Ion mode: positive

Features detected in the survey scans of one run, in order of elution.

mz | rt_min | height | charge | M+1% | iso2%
114.967 | 0.07 | 1.9e1 | - | - | -
186.960 | 0.12 | 3.4e1 | - | - | -
258.882 | 0.13 | 1.7e1 | - | - | -
139.971 | 0.14 | 1.5e1 | - | - | -
159.965 | 0.14 | 1.1e1 | - | - | -
143.958 | 0.17 | 2.4e1 | - | - | -
186.958 | 0.20 | 3.2e1 | - | - | -
163.940 | 0.22 | 9.1e0 | - | - | -
145.936 | 0.23 | 3.4e1 | - | - | -
184.988 | 0.23 | 1.0e1 | - | - | -
258.892 | 0.25 | 1.4e1 | - | - | -
135.946 | 0.26 | 1.4e1 | - | - | -
114.968 | 0.27 | 1.0e1 | - | - | -
107.953 | 0.30 | 1.1e1 | - | - | -
135.949 | 0.30 | 1.7e1 | - | - | -
145.930 | 0.34 | 2.9e1 | - | - | -
143.960 | 0.36 | 3.1e1 | - | - | -
114.967 | 0.36 | 1.1e1 | - | - | -
263.867 | 0.36 | 9.1e0 | - | - | -
117.936 | 0.37 | 2.9e1 | - | - | -
186.962 | 0.37 | 2.9e1 | - | - | -
195.917 | 0.37 | 9.1e0 | - | - | -
241.887 | 0.39 | 1.5e1 | - | - | -
135.950 | 0.40 | 1.8e1 | - | - | -
163.941 | 0.40 | 9.1e0 | - | - | -
118.944 | 0.41 | 1.2e1 | - | - | -
145.932 | 0.41 | 3.6e1 | - | - | -
258.889 | 0.42 | 1.9e1 | - | - | -
114.970 | 0.47 | 1.4e1 | - | - | -
130.971 | 0.47 | 4.8e1 | - | - | -
107.958 | 0.48 | 1.4e1 | - | - | -
139.966 | 0.53 | 1.4e1 | - | - | -
159.965 | 0.53 | 1.4e1 | - | - | -
128.951 | 0.55 | 4.7e1 | - | - | -
241.888 | 0.55 | 1.6e1 | - | - | -
107.951 | 0.57 | 1.3e1 | - | - | -
186.961 | 0.60 | 2.8e1 | - | - | -
143.964 | 0.60 | 2.7e1 | - | - | -
145.933 | 0.60 | 2.6e1 | - | - | -
142.968 | 0.61 | 2.1e1 | - | - | -
117.938 | 0.62 | 3.0e1 | - | - | -
118.943 | 0.63 | 1.6e1 | - | - | -
258.889 | 0.65 | 1.7e1 | - | - | -
146.167 | 0.68 | 2.6e1 | - | - | -
256.942 | 0.70 | 5.0e1 | - | - | -
869.833 | 0.70 | 4.8e1 | 1 | 81 | -
755.855 | 0.70 | 4.2e1 | - | - | -
451.906 | 0.70 | 4.0e1 | - | - | -
784.825 | 0.70 | 3.9e1 | - | - | -
584.890 | 0.70 | 3.9e1 | - | - | -
133.000 | 0.70 | 3.6e1 | - | - | -
567.847 | 0.70 | 3.0e1 | - | - | -
110.681 | 0.70 | 2.9e1 | - | - | -
530.857 | 0.70 | 2.6e1 | - | - | -
156.020 | 0.70 | 2.5e1 | - | - | -
704.786 | 0.70 | 1.7e1 | - | - | -
647.832 | 0.70 | 1.5e1 | - | - | -
443.869 | 0.71 | 3.7e1 | - | - | -
297.943 | 0.71 | 3.3e1 | - | - | -
244.871 | 0.71 | 3.2e1 | - | - | -
115.991 | 0.71 | 3.2e1 | - | - | -
683.824 | 0.71 | 3.0e1 | - | - | -
582.893 | 0.71 | 2.9e1 | - | - | -
482.858 | 0.71 | 2.8e1 | - | - | -
242.000 | 0.71 | 2.5e1 | - | - | -
871.811 | 0.71 | 2.5e1 | - | - | -
483.854 | 0.71 | 2.4e1 | - | - | -
203.924 | 0.71 | 2.2e1 | - | - | -
153.036 | 0.71 | 2.2e1 | - | - | -
840.836 | 0.71 | 2.1e1 | - | - | -
244.012 | 0.71 | 1.9e1 | - | - | -
866.840 | 0.71 | 1.6e1 | - | - | -
215.917 | 0.72 | 5.1e1 | - | - | -
441.878 | 0.72 | 5.0e1 | - | - | -
756.844 | 0.72 | 4.1e1 | - | - | -
327.894 | 0.72 | 3.2e1 | - | - | -
152.041 | 0.72 | 2.7e1 | - | - | -
729.827 | 0.72 | 2.4e1 | - | - | -
758.826 | 0.72 | 2.4e1 | - | - | -
759.826 | 0.72 | 2.0e1 | - | - | -
110.319 | 0.72 | 1.9e1 | - | - | -
476.779 | 0.72 | 1.6e1 | - | - | -
127.025 | 0.72 | 1.1e1 | - | - | -
101.027 | 0.72 | 1.0e1 | - | - | -
117.945 | 0.73 | 3.2e1 | - | - | -
130.022 | 0.73 | 2.8e1 | - | - | -
203.975 | 0.73 | 2.6e1 | - | - | -
499.889 | 0.73 | 2.4e1 | - | - | -
105.005 | 0.74 | 4.1e1 | - | - | -
1278.430 | 0.79 | 5.0e1 | - | - | -
1234.463 | 0.79 | 4.8e1 | - | - | -
298.995 | 0.84 | 5.2e1 | - | - | -
120.067 | 0.85 | 4.2e1 | - | - | -
170.049 | 0.85 | 3.3e1 | - | - | -
560.188 | 0.85 | 2.0e1 | - | - | -
118.087 | 0.87 | 4.7e1 | - | - | -
130.970 | 0.90 | 1.6e1 | - | - | -
134.047 | 0.94 | 5.1e1 | - | - | -
1190.463 | 0.94 | 3.3e1 | - | - | -
204.092 | 0.94 | 2.9e1 | - | - | -
112.050 | 0.95 | 4.8e1 | - | - | -
271.085 | 0.95 | 4.4e1 | - | - | -
354.105 | 0.95 | 3.6e1 | - | - | -
561.212 | 0.95 | 3.3e1 | - | - | -
448.175 | 0.95 | 3.2e1 | - | - | -
115.037 | 0.95 | 3.1e1 | - | - | -
462.183 | 0.95 | 2.9e1 | - | - | -
432.174 | 0.95 | 2.5e1 | - | - | -
177.060 | 0.95 | 1.7e1 | - | - | -
370.082 | 0.96 | 3.5e1 | - | - | -
306.131 | 0.96 | 3.4e1 | - | - | -
619.224 | 0.96 | 2.3e1 | - | - | -
106.050 | 0.96 | 1.5e1 | - | - | -
305.133 | 0.96 | 2.5e1 | - | - | -
673.182 | 0.96 | 2.5e1 | - | - | -
219.095 | 0.96 | 2.4e1 | - | - | -
806.188 | 0.96 | 2.3e1 | - | - | -
386.036 | 0.96 | 1.9e1 | - | - | -
859.129 | 0.97 | 4.6e1 | - | - | -
776.103 | 0.97 | 4.3e1 | - | - | -
499.115 | 0.97 | 3.5e1 | - | - | -
337.092 | 0.97 | 3.1e1 | - | - | -
494.020 | 0.97 | 2.2e1 | - | - | -
860.107 | 0.98 | 1.4e1 | - | - | -
844.171 | 0.98 | 1.1e1 | - | - | -
501.035 | 1.00 | 4.8e1 | - | - | -
531.058 | 1.00 | 4.8e1 | - | - | -
105.111 | 1.01 | 1.2e1 | - | - | -
652.929 | 1.01 | 1.1e1 | - | - | -
460.203 | 1.01 | 2.9e1 | - | - | -
229.975 | 1.01 | 1.7e1 | - | - | -
394.998 | 1.01 | 1.4e1 | - | - | -
174.887 | 1.03 | 1.2e1 | - | - | -
113.966 | 1.04 | 2.5e1 | - | - | -
433.026 | 1.04 | 1.5e1 | - | - | -
531.949 | 1.05 | 1.1e1 | - | - | -
128.949 | 1.07 | 1.9e1 | - | - | -
265.021 | 1.07 | 1.8e1 | - | - | -
333.967 | 1.07 | 1.3e1 | - | - | -
322.975 | 1.07 | 3.6e1 | - | - | -
321.957 | 1.07 | 2.8e1 | - | - | -
205.955 | 1.10 | 3.7e1 | - | - | -
543.129 | 1.10 | 2.1e1 | - | - | -
177.955 | 1.10 | 1.7e1 | - | - | -
203.055 | 1.11 | 1.4e1 | - | - | -
133.059 | 1.11 | 1.4e1 | - | - | -
322.970 | 1.12 | 4.6e1 | - | - | -
157.014 | 1.12 | 4.5e1 | - | - | -
264.029 | 1.12 | 1.3e1 | - | - | -
321.963 | 1.12 | 3.8e1 | - | - | -
334.971 | 1.12 | 2.6e1 | - | - | -
231.968 | 1.12 | 2.4e1 | - | - | -
394.993 | 1.12 | 1.6e1 | - | - | -
278.991 | 1.12 | 9.6e0 | - | - | -
277.031 | 1.13 | 4.4e1 | - | - | -
261.058 | 1.13 | 3.4e1 | - | - | -
215.016 | 1.13 | 1.0e1 | - | - | -
362.997 | 1.14 | 1.7e1 | - | - | -
127.046 | 1.14 | 1.2e1 | - | - | -
147.076 | 1.15 | 2.2e1 | - | - | -
115.041 | 1.15 | 1.3e1 | - | - | -
129.018 | 1.15 | 1.3e1 | - | - | -
259.962 | 1.16 | 1.3e1 | - | - | -
145.964 | 1.17 | 1.2e1 | - | - | -
139.024 | 1.17 | 1.0e1 | - | - | -
130.970 | 1.18 | 2.3e1 | - | - | -
203.054 | 1.18 | 9.1e0 | - | - | -
113.967 | 1.21 | 3.3e1 | - | - | -
397.041 | 1.23 | 1.0e1 | - | - | -
102.093 | 1.23 | 9.1e0 | - | - | -
143.957 | 1.24 | 1.4e1 | - | - | -
193.932 | 1.24 | 1.0e1 | - | - | -
277.104 | 1.25 | 4.2e1 | - | - | -
158.964 | 1.26 | 3.3e1 | - | - | -
152.059 | 1.28 | 3.2e1 | - | - | -
275.991 | 1.29 | 2.1e1 | - | - | -
460.208 | 1.29 | 1.9e1 | - | - | -
139.026 | 1.29 | 1.2e1 | - | - | -
101.020 | 1.29 | 1.0e1 | - | - | -
241.978 | 1.29 | 1.2e1 | - | - | -
115.042 | 1.30 | 1.9e1 | - | - | -
157.013 | 1.30 | 1.8e1 | - | - | -
101.025 | 1.30 | 1.6e1 | - | - | -
273.975 | 1.30 | 1.5e1 | - | - | -
146.092 | 1.31 | 5.1e1 | - | - | -
350.085 | 1.31 | 3.4e1 | - | - | -
112.052 | 1.31 | 2.5e1 | - | - | -
382.088 | 1.31 | 1.5e1 | - | - | -
186.964 | 1.31 | 1.3e1 | - | - | -
217.954 | 1.31 | 1.1e1 | - | - | -
143.963 | 1.32 | 1.8e1 | - | - | -
202.953 | 1.33 | 1.3e1 | - | - | -
115.963 | 1.36 | 9.1e0 | - | - | -
158.962 | 1.38 | 3.9e1 | - | - | -
125.025 | 1.38 | 1.6e1 | - | - | -
114.973 | 1.39 | 1.6e1 | - | - | -
242.993 | 1.40 | 4.0e1 | - | - | -
128.952 | 1.42 | 2.8e1 | - | - | -
277.036 | 1.42 | 2.5e1 | - | - | -
269.968 | 1.42 | 1.5e1 | - | - | -
191.020 | 1.44 | 1.0e1 | - | - | -
275.996 | 1.44 | 9.1e0 | - | - | -
104.053 | 1.45 | 2.0e1 | - | - | -
231.016 | 1.45 | 2.0e1 | - | - | -
307.035 | 1.45 | 1.3e1 | - | - | -
308.098 | 1.45 | 1.2e1 | - | - | -
152.057 | 1.45 | 1.1e1 | - | - | -
111.026 | 1.45 | 1.1e1 | - | - | -
186.962 | 1.45 | 1.0e1 | - | - | -
189.040 | 1.46 | 1.1e1 | - | - | -
134.041 | 1.47 | 1.2e1 | - | - | -
320.151 | 1.48 | 2.4e1 | - | - | -
212.953 | 1.48 | 2.1e1 | - | - | -
466.977 | 1.48 | 1.9e1 | - | - | -
346.129 | 1.48 | 1.6e1 | - | - | -
115.037 | 1.48 | 1.5e1 | - | - | -
301.983 | 1.48 | 1.1e1 | - | - | -
464.988 | 1.49 | 4.5e1 | - | - | -
123.009 | 1.49 | 3.0e1 | - | - | -
148.063 | 1.50 | 1.8e1 | - | - | -
147.072 | 1.50 | 9.9e0 | - | - | -
673.191 | 1.51 | 3.5e1 | - | - | -
682.906 | 1.51 | 1.9e1 | - | - | -
442.979 | 1.51 | 3.1e1 | - | - | -
406.152 | 1.51 | 3.0e1 | - | - | -
189.125 | 1.51 | 2.8e1 | - | - | -
451.990 | 1.51 | 2.7e1 | - | - | -
106.052 | 1.51 | 1.1e1 | - | - | -
201.960 | 1.52 | 4.4e1 | - | - | -
335.950 | 1.52 | 4.2e1 | - | - | -
147.031 | 1.52 | 3.3e1 | - | - | -
230.996 | 1.52 | 3.2e1 | - | - | -
287.978 | 1.53 | 3.4e1 | - | - | -
347.973 | 1.53 | 1.2e1 | - | - | -
245.947 | 1.53 | 1.2e1 | - | - | -
147.078 | 1.53 | 9.1e0 | - | - | -
263.958 | 1.54 | 2.9e1 | - | - | -
291.953 | 1.54 | 2.2e1 | - | - | -
346.135 | 1.56 | 2.0e1 | - | - | -
365.104 | 1.58 | 1.2e1 | - | - | -
166.078 | 1.58 | 1.1e1 | - | - | -
153.041 | 1.60 | 1.4e1 | - | - | -
130.969 | 1.62 | 3.5e1 | - | - | -
256.133 | 1.62 | 1.9e1 | - | - | -
170.087 | 1.63 | 1.7e1 | - | - | -
228.969 | 1.66 | 4.8e1 | - | - | -
170.081 | 1.66 | 1.7e1 | - | - | -
365.108 | 1.67 | 1.2e1 | - | - | -
117.936 | 1.68 | 1.7e1 | - | - | -
129.023 | 1.69 | 1.0e1 | - | - | -
322.587 | 1.70 | 1.4e1 | - | - | -
128.955 | 1.71 | 4.1e1 | - | - | -
121.067 | 1.73 | 2.1e1 | - | - | -
186.963 | 1.73 | 1.9e1 | - | - | -
127.043 | 1.74 | 1.1e1 | - | - | -
135.950 | 1.75 | 1.3e1 | - | - | -
112.955 | 1.75 | 1.0e1 | - | - | -
118.943 | 1.75 | 9.1e0 | - | - | -
117.937 | 1.78 | 1.8e1 | - | - | -
127.038 | 1.78 | 9.3e0 | - | - | -
117.940 | 1.78 | 2.5e1 | - | - | -
143.957 | 1.79 | 2.3e1 | - | - | -
147.049 | 1.79 | 1.4e1 | - | - | -
166.059 | 1.80 | 2.5e1 | - | - | -
145.930 | 1.80 | 2.1e1 | - | - | -
118.947 | 1.82 | 1.2e1 | - | - | -
290.568 | 1.83 | 1.4e1 | - | - | -
190.076 | 1.83 | 1.4e1 | - | - | -
338.095 | 1.83 | 1.2e1 | - | - | -
333.142 | 1.85 | 4.2e1 | - | - | -
115.967 | 1.85 | 1.4e1 | - | - | -
345.002 | 1.86 | 1.3e1 | - | - | -
666.072 | 1.89 | 3.5e1 | - | - | -
205.117 | 1.89 | 1.9e1 | - | - | -
538.125 | 1.89 | 5.1e1 | - | - | -
667.076 | 1.89 | 3.4e1 | - | - | -
243.050 | 1.89 | 1.5e1 | - | - | -
334.040 | 1.89 | 1.5e1 | - | - | -
166.061 | 1.90 | 5.1e1 | - | - | -
119.049 | 1.90 | 4.9e1 | - | - | -
409.087 | 1.90 | 2.9e1 | - | - | -
275.566 | 1.90 | 2.6e1 | - | - | -
486.111 | 1.90 | 2.1e1 | - | - | -
213.978 | 1.90 | 2.0e1 | - | - | -
111.029 | 1.90 | 1.4e1 | - | - | -
189.959 | 1.91 | 5.1e1 | - | - | -
298.570 | 1.91 | 4.1e1 | - | - | -
199.941 | 1.91 | 1.6e1 | - | - | -
259.046 | 1.92 | 4.7e1 | - | - | -
218.957 | 1.92 | 1.1e1 | - | - | -
241.154 | 1.93 | 3.7e1 | - | - | -
152.057 | 1.93 | 2.9e1 | - | - | -
189.125 | 1.94 | 2.3e1 | - | - | -
145.934 | 1.94 | 1.6e1 | - | - | -
142.050 | 1.95 | 1.8e1 | - | - | -
114.971 | 1.95 | 1.7e1 | - | - | -
205.037 | 1.96 | 2.7e1 | - | - | -
349.072 | 1.97 | 3.0e1 | - | - | -
115.964 | 2.01 | 1.1e1 | - | - | -
241.158 | 2.02 | 3.4e1 | - | - | -
117.936 | 2.02 | 1.6e1 | - | - | -
158.003 | 2.02 | 9.1e0 | - | - | -
219.141 | 2.03 | 2.1e1 | - | - | -
143.958 | 2.04 | 1.1e1 | - | - | -
116.070 | 2.05 | 1.5e1 | - | - | -
229.161 | 2.09 | 2.3e1 | - | - | -
112.961 | 2.11 | 1.3e1 | - | - | -
186.959 | 2.11 | 3.1e1 | - | - | -
326.187 | 2.11 | 1.1e1 | - | - | -
117.932 | 2.11 | 9.1e0 | - | - | -
334.163 | 2.14 | 4.9e1 | - | - | -
307.079 | 2.14 | 1.4e1 | - | - | -
156.964 | 2.15 | 1.1e1 | - | - | -
111.020 | 2.16 | 2.3e1 | - | - | -
304.148 | 2.24 | 1.1e1 | - | - | -
186.960 | 2.25 | 3.9e1 | - | - | -
143.966 | 2.25 | 1.5e1 | - | - | -
111.987 | 2.25 | 1.0e1 | - | - | -
114.971 | 2.26 | 1.4e1 | - | - | -
399.122 | 2.26 | 1.2e1 | - | - | -
160.078 | 2.29 | 4.4e1 | - | - | -
128.951 | 2.33 | 4.3e1 | - | - | -
115.964 | 2.33 | 1.2e1 | - | - | -
112.957 | 2.33 | 1.0e1 | - | - | -
111.023 | 2.34 | 2.5e1 | - | - | -
538.122 | 2.34 | 2.4e1 | - | - | -
145.934 | 2.35 | 1.8e1 | - | - | -
283.131 | 2.37 | 2.5e1 | - | - | -
145.929 | 2.38 | 1.5e1 | - | - | -
159.966 | 2.39 | 1.1e1 | - | - | -
100.506 | 2.40 | 9.2e0 | - | - | -
139.022 | 2.42 | 9.6e0 | - | - | -
186.960 | 2.43 | 3.6e1 | - | - | -
241.886 | 2.43 | 1.3e1 | - | - | -
115.966 | 2.44 | 1.5e1 | - | - | -
158.012 | 2.46 | 9.6e0 | - | - | -
102.092 | 2.48 | 9.1e0 | - | - | -
286.177 | 2.52 | 1.5e1 | - | - | -
219.968 | 2.54 | 3.7e1 | - | - | -
189.958 | 2.54 | 3.3e1 | - | - | -
319.135 | 2.56 | 1.3e1 | - | - | -
107.053 | 2.56 | 9.1e0 | - | - | -
149.060 | 2.57 | 3.6e1 | - | - | -
103.055 | 2.57 | 2.3e1 | - | - | -
145.933 | 2.57 | 2.0e1 | - | - | -
338.109 | 2.58 | 1.9e1 | - | - | -
434.159 | 2.59 | 1.9e1 | - | - | -
137.062 | 2.60 | 3.8e1 | - | - | -
112.961 | 2.60 | 1.1e1 | - | - | -
114.972 | 2.61 | 1.4e1 | - | - | -
311.128 | 2.62 | 2.2e1 | - | - | -
117.938 | 2.64 | 1.3e1 | - | - | -
158.003 | 2.66 | 1.4e1 | - | - | -
404.145 | 2.67 | 1.7e1 | - | - | -
382.166 | 2.67 | 1.2e1 | - | - | -
143.962 | 2.67 | 1.2e1 | - | - | -
203.137 | 2.68 | 2.7e1 | - | - | -
217.106 | 2.68 | 2.5e1 | - | - | -
195.125 | 2.68 | 1.7e1 | - | - | -
112.019 | 2.68 | 1.1e1 | - | - | -
102.092 | 2.68 | 1.1e1 | - | - | -
241.887 | 2.70 | 1.1e1 | - | - | -
111.986 | 2.71 | 1.6e1 | - | - | -
112.966 | 2.71 | 1.3e1 | - | - | -
221.125 | 2.72 | 2.9e1 | - | - | -
422.151 | 2.73 | 1.5e1 | - | - | -
173.130 | 2.75 | 1.9e1 | - | - | -
114.969 | 2.75 | 1.5e1 | - | - | -
156.964 | 2.75 | 1.4e1 | - | - | -
158.007 | 2.75 | 1.3e1 | - | - | -
169.978 | 2.76 | 1.1e1 | - | - | -
111.019 | 2.77 | 2.4e1 | - | - | -
112.015 | 2.77 | 1.2e1 | - | - | -
100.509 | 2.77 | 9.1e0 | - | - | -
331.003 | 2.80 | 3.8e1 | - | - | -
145.932 | 2.80 | 1.6e1 | - | - | -
516.228 | 2.80 | 1.4e1 | - | - | -
231.974 | 2.80 | 1.0e1 | - | - | -
112.019 | 2.80 | 9.4e0 | - | - | -
158.079 | 2.80 | 9.1e0 | - | - | -
260.161 | 2.81 | 1.7e1 | - | - | -
112.958 | 2.82 | 1.3e1 | - | - | -
114.970 | 2.83 | 1.4e1 | - | - | -
186.959 | 2.84 | 3.8e1 | - | - | -
115.968 | 2.84 | 1.5e1 | - | - | -
102.091 | 2.87 | 9.9e0 | - | - | -
203.141 | 2.87 | 4.8e1 | - | - | -
132.105 | 2.87 | 1.2e1 | - | - | -
159.028 | 2.88 | 1.1e1 | - | - | -
111.985 | 2.90 | 1.6e1 | - | - | -
351.070 | 2.93 | 1.1e1 | - | - | -
314.177 | 2.94 | 1.0e1 | - | - | -
102.094 | 2.96 | 1.3e1 | - | - | -
159.972 | 2.96 | 9.5e0 | - | - | -
115.965 | 2.97 | 2.0e1 | - | - | -
158.003 | 2.98 | 1.4e1 | - | - | -
359.218 | 2.98 | 1.0e1 | - | - | -
261.138 | 3.00 | 1.7e1 | - | - | -
100.510 | 3.00 | 1.1e1 | - | - | -
158.008 | 3.00 | 1.0e1 | - | - | -
